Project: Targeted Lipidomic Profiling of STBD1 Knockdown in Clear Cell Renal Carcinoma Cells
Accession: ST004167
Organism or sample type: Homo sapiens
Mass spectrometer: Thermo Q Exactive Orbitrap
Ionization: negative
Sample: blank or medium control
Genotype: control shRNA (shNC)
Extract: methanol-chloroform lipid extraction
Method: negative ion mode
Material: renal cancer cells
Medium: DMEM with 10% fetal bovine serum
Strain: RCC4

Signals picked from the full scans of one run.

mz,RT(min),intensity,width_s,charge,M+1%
832.759,16.54,1.1e4,24,-,-
281.212,16.54,1.1e4,32,-,-
490.824,16.57,4.4e4,35,-,-
469.914,16.57,4.2e4,248,-,-
1460.056,16.57,2.8e4,9,1,92
743.485,16.57,2.1e4,59,-,-
297.207,16.57,1.6e4,94,-,-
358.861,16.57,1.5e4,95,-,-
343.249,16.57,1.2e4,76,-,-
783.441,16.57,1.2e4,11,-,-
511.853,16.57,1.2e4,24,-,-
358.843,16.57,1.2e4,17,-,-
295.182,16.57,1.1e4,19,-,-
496.833,16.57,1.1e4,8,-,-
500.853,16.59,9.5e4,131,1,10
492.821,16.59,4.0e4,43,-,-
248.986,16.59,2.3e4,22,-,-
233.155,16.59,1.9e4,272,-,-
511.885,16.59,1.7e4,38,-,-
255.922,16.59,1.5e4,20,-,-
380.272,16.59,1.4e4,38,-,-
271.155,16.59,1.4e4,65,-,-
426.831,16.59,1.3e4,30,-,-
472.764,16.59,1.3e4,25,-,-
254.917,16.59,1.3e4,19,-,-
552.777,16.59,1.3e4,13,-,-
253.145,16.59,1.2e4,17,-,-
921.711,16.59,1.2e4,14,-,-
677.504,16.59,1.1e4,19,-,-
834.800,16.59,1.0e4,11,-,-
540.751,16.62,1.4e4,19,-,-
317.966,16.62,1.3e4,68,-,-
368.872,16.62,1.3e4,17,-,-
654.799,16.62,1.3e4,22,-,-
900.745,16.62,1.1e4,14,-,-
305.849,16.62,1.0e4,17,-,-
456.132,16.62,1.0e4,8,-,-
636.828,16.65,5.9e4,28,-,-
580.867,16.65,4.9e4,251,-,-
550.780,16.65,2.7e4,25,-,-
840.790,16.65,2.4e4,32,-,-
730.819,16.65,1.4e4,49,-,-
776.814,16.65,1.4e4,24,-,-
529.869,16.65,1.4e4,49,-,-
586.812,16.65,1.3e4,8,-,-
436.861,16.65,1.2e4,22,-,-
216.879,16.65,1.2e4,57,-,-
577.799,16.65,1.1e4,19,-,-
250.145,16.65,1.1e4,17,-,-
652.803,16.65,1.0e4,13,-,-
714.844,16.67,5.9e4,28,-,-
704.815,16.67,4.9e4,28,-,-
626.799,16.67,3.8e4,28,-,-
422.837,16.67,3.3e4,49,-,-
764.772,16.67,2.4e4,32,-,-
686.755,16.67,2.2e4,24,-,-
585.831,16.67,2.0e4,100,-,-
587.828,16.67,1.6e4,24,-,-
494.819,16.67,1.6e4,69,-,-
655.815,16.67,1.5e4,13,-,-
519.840,16.67,1.3e4,129,-,-
568.841,16.70,7.7e4,28,-,-
502.138,16.70,4.2e4,30,-,-
684.757,16.70,2.0e4,24,-,-
562.824,16.70,2.0e4,14,-,-
480.795,16.70,1.8e4,27,-,-
507.814,16.70,1.4e4,22,-,-
308.909,16.70,1.1e4,24,-,-
877.663,16.73,3.1e4,16,1,74
327.218,16.73,2.0e4,200,-,-
811.473,16.73,1.5e4,27,-,-
289.130,16.73,1.3e4,64,-,-
438.874,16.73,1.3e4,70,-,-
371.901,16.75,4.9e4,29,-,-
326.221,16.75,4.5e4,267,-,-
344.136,16.75,3.7e4,21,-,-
491.360,16.75,2.9e4,57,-,-
275.880,16.75,1.8e4,68,-,-
370.887,16.75,1.7e4,68,-,-
362.167,16.75,1.5e4,44,-,-
359.208,16.75,1.4e4,59,-,-
405.268,16.75,1.2e4,40,-,-
311.169,16.75,1.1e4,14,-,-
211.061,16.75,1.1e4,17,-,-
219.845,16.78,1.0e5,238,-,-
675.498,16.78,8.3e4,176,1,53
221.842,16.78,8.1e4,194,-,-
367.907,16.78,7.3e4,13,1,14
221.024,16.78,5.0e4,33,-,-
338.198,16.78,5.0e4,13,-,-
240.929,16.78,4.6e4,159,-,-
385.939,16.78,3.5e4,17,1,24
247.983,16.78,3.1e4,11,-,-
701.513,16.78,2.7e4,41,-,-
230.049,16.78,2.5e4,9,-,-
233.103,16.78,2.5e4,29,-,-
243.124,16.78,2.4e4,9,-,-
270.216,16.78,2.3e4,21,-,-
402.885,16.78,2.2e4,13,-,-
210.949,16.78,2.2e4,9,-,-
499.365,16.78,2.0e4,35,-,-
332.922,16.78,1.8e4,21,-,-
958.880,16.78,1.5e4,9,-,-
272.231,16.78,1.5e4,107,-,-
271.921,16.78,1.5e4,24,-,-
454.928,16.78,1.5e4,6,-,-
254.926,16.78,1.4e4,25,-,-
269.140,16.78,1.3e4,41,-,-
298.247,16.78,1.2e4,8,-,-
299.150,16.78,1.0e4,17,-,-
377.273,16.80,4.4e4,49,-,-
201.076,16.80,3.1e4,21,-,-
299.259,16.80,3.1e4,86,-,-
250.981,16.80,2.6e4,22,-,-
471.333,16.80,2.5e4,9,-,-
633.487,16.80,1.7e4,29,-,-
230.956,16.80,1.6e4,22,-,-
385.953,16.80,1.6e4,17,-,-
212.093,16.80,1.3e4,29,-,-
239.092,16.80,1.3e4,52,-,-
232.932,16.80,1.3e4,13,-,-
293.167,16.80,1.2e4,51,-,-
331.176,16.80,1.2e4,29,-,-
207.102,16.80,1.2e4,25,-,-
299.961,16.80,1.1e4,32,-,-
202.116,16.80,1.1e4,28,-,-
220.845,16.80,1.1e4,17,-,-
210.077,16.80,1.0e4,29,-,-
283.192,16.83,4.6e4,277,-,-
239.129,16.83,2.4e4,46,-,-
368.268,16.83,2.3e4,43,-,-
229.108,16.83,1.7e4,110,-,-
309.207,16.83,1.5e4,217,-,-
522.915,16.83,1.2e4,46,-,-
307.923,16.83,1.2e4,76,-,-
248.986,16.86,2.5e4,19,-,-
215.092,16.86,2.1e4,88,-,-
1365.975,16.86,1.6e4,54,-,-
327.254,16.86,1.5e4,14,-,-
283.228,16.86,1.4e4,127,-,-
380.272,16.86,1.4e4,75,-,-
289.932,16.86,1.2e4,19,-,-
367.264,16.88,5.6e4,291,-,-
426.848,16.88,1.4e4,29,-,-
498.914,16.88,1.4e4,37,-,-
375.910,16.88,1.4e4,67,-,-
511.854,16.88,1.0e4,19,-,-
656.886,16.91,6.9e4,57,-,-
714.844,16.91,5.5e4,62,-,-
772.803,16.91,3.1e4,65,-,-
562.149,16.91,1.6e4,61,-,-
708.828,16.91,1.2e4,10,-,-
506.862,16.91,1.2e4,19,-,-
646.857,16.93,7.7e4,70,-,-
648.854,16.93,3.0e4,57,-,-
597.856,16.93,1.7e4,24,-,-
797.604,16.93,1.2e4,29,-,-
241.144,16.96,2.1e4,92,-,-
297.171,16.96,1.2e4,44,-,-
448.839,16.96,1.1e4,11,-,-
716.842,16.99,1.9e4,59,-,-
564.147,16.99,1.3e4,16,-,-
390.881,16.99,1.3e4,75,-,-
443.301,16.99,1.2e4,27,-,-
718.856,16.99,1.2e4,18,-,-
429.281,16.99,1.2e4,6,-,-
461.882,17.02,1.5e4,70,-,-
898.749,17.02,1.3e4,26,-,-
666.697,17.02,1.2e4,27,-,-
860.847,17.02,1.2e4,23,-,-
919.711,17.04,4.5e4,16,1,45
724.873,17.04,4.3e4,51,-,-
792.860,17.04,2.0e4,61,-,-
909.682,17.04,1.6e4,10,-,-
672.859,17.04,1.4e4,23,-,-
900.746,17.04,1.3e4,26,-,-
219.878,17.04,1.3e4,75,-,-
799.821,17.04,1.2e4,11,-,-
704.815,17.07,4.8e4,80,-,-
640.840,17.07,1.7e4,26,-,-
842.788,17.07,1.7e4,67,-,-
213.077,17.07,1.7e4,34,-,-
285.171,17.07,1.2e4,27,-,-
251.092,17.07,1.1e4,21,-,-
339.233,17.09,5.8e4,283,-,-
378.154,17.09,2.6e4,108,-,-
382.284,17.09,1.9e4,75,-,-
516.827,17.09,1.5e4,77,-,-
579.872,17.09,1.5e4,88,-,-
212.785,17.09,1.4e4,40,-,-
327.254,17.09,1.2e4,13,-,-
908.779,17.09,1.1e4,19,-,-
850.819,17.12,2.0e4,62,-,-
805.624,17.12,1.4e4,95,-,-
494.836,17.12,1.4e4,73,-,-
528.853,17.12,1.3e4,23,-,-
271.921,17.12,1.1e4,24,-,-
298.247,17.12,1.1e4,23,-,-
213.055,17.12,1.0e4,30,-,-
514.164,17.15,1.1e4,11,-,-
